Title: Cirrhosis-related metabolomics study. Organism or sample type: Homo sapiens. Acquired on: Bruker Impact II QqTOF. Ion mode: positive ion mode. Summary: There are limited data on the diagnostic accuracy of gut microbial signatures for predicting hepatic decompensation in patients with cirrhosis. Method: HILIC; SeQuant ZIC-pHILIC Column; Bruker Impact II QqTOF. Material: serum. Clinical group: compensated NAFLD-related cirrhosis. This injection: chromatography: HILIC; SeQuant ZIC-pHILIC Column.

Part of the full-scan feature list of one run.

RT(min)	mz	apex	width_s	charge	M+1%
27.71	82.030	5.8e2	5	-	-
27.72	95.090	4.8e2	5	-	-
27.72	428.282	4.7e2	4	-	-
27.75	177.061	1.2e3	10	-	-
27.75	229.186	7.8e2	6	-	-
27.75	222.152	4.1e2	10	-	-
27.79	91.059	6.3e2	11	-	-
27.81	283.270	6.7e2	20	-	-
27.81	132.107	6.0e2	13	-	-
27.81	86.101	4.0e2	3	-	-
27.82	663.460	5.0e2	4	-	-
27.83	226.187	5.7e2	6	-	-
27.83	95.090	4.5e2	3	-	-
27.85	327.015	6.3e2	9	-	-
27.85	255.203	4.1e2	5	-	-
27.85	325.317	5.7e2	14	-	-
27.85	269.254	5.0e2	4	-	-
27.85	191.171	4.3e2	5	-	-
27.86	205.093	6.4e2	6	-	-
27.86	251.186	5.7e2	8	-	-
27.86	199.175	4.5e2	6	-	-
27.87	131.123	4.6e2	3	-	-
27.88	315.239	6.6e2	4	-	-
27.89	680.484	1.5e3	6	-	-
27.89	211.175	1.0e3	25	-	-
27.89	428.284	4.6e2	5	-	-
27.91	415.220	6.9e2	7	-	-
27.91	183.144	5.8e2	7	-	-
27.92	269.254	6.8e2	30	-	-
27.92	86.101	4.1e2	2	-	-
27.92	107.971	1.4e3	32	-	-
27.92	327.015	6.0e2	14	-	-
27.92	82.031	6.0e2	4	-	-
27.94	244.198	6.3e2	25	-	-
27.94	155.112	6.3e2	12	-	-
27.95	411.258	4.4e2	5	-	-
27.96	294.214	6.3e2	8	-	-
27.97	415.218	5.8e2	5	-	-
27.99	115.116	4.7e2	5	-	-
28.02	229.205	1.8e3	59	-	-
28.02	255.238	6.5e2	3	-	-
28.02	428.286	4.9e2	7	-	-
28.02	126.060	4.4e2	6	-	-
28.05	313.150	9.2e2	29	-	-
28.05	415.223	5.7e2	7	-	-
28.05	132.107	8.9e2	13	-	-
28.05	315.241	5.6e2	10	-	-
28.06	205.092	5.4e2	7	-	-
28.06	177.059	5.1e2	3	-	-
28.06	131.123	4.9e2	6	-	-
28.06	663.468	5.2e2	6	-	-
28.08	229.186	5.5e2	9	-	-
28.10	415.219	6.2e2	10	-	-
28.12	244.197	9.2e2	18	-	-
28.13	109.106	5.8e2	24	-	-
28.14	86.100	4.5e2	6	-	-
28.14	311.301	1.1e3	12	-	-
28.14	393.247	5.3e2	15	-	-
28.17	432.251	7.1e2	5	-	-
28.18	452.285	5.1e2	6	-	-
28.19	329.013	5.4e2	10	-	-
28.21	177.061	7.7e2	13	-	-
28.22	315.238	6.9e2	5	-	-
28.23	205.092	5.5e2	11	-	-
28.25	681.493	8.3e2	18	-	-
28.25	115.117	7.3e2	24	-	-
28.25	411.259	5.8e2	11	-	-
28.25	226.189	5.8e2	6	-	-
28.26	226.185	6.4e2	3	-	-
28.26	132.107	6.0e2	9	-	-
28.28	663.465	5.3e2	10	-	-
28.29	283.270	8.0e2	22	-	-
28.29	125.076	5.2e2	7	-	-
28.30	393.250	7.9e2	4	-	-
28.30	155.112	6.0e2	23	-	-
28.31	193.165	5.8e2	5	-	-
28.34	109.106	6.3e2	5	-	-
28.37	452.286	6.0e2	4	-	-
28.42	128.075	6.1e2	6	-	-
28.44	269.255	5.5e2	5	-	-
28.45	428.285	5.0e2	2	-	-
28.48	246.213	2.1e3	26	-	-
28.50	294.958	8.1e2	70	-	-
28.50	226.187	6.1e2	4	-	-
28.50	313.150	8.8e2	24	-	-
28.50	244.199	5.7e2	8	-	-
28.50	177.061	4.9e2	5	-	-
28.52	211.174	6.7e2	9	-	-
28.54	315.239	1.8e3	8	-	-
28.54	311.208	1.2e3	18	-	-
28.54	90.059	8.3e2	9	-	-
28.55	166.972	5.7e2	6	-	-
28.57	411.260	6.2e2	11	-	-
28.60	255.239	5.8e2	8	-	-
28.61	311.301	8.7e2	22	-	-
28.62	103.116	4.5e2	5	-	-
28.62	325.317	6.5e2	44	-	-
28.63	758.576	6.6e2	26	-	-
28.65	496.348	7.3e2	15	-	-
28.65	268.020	4.2e2	10	-	-
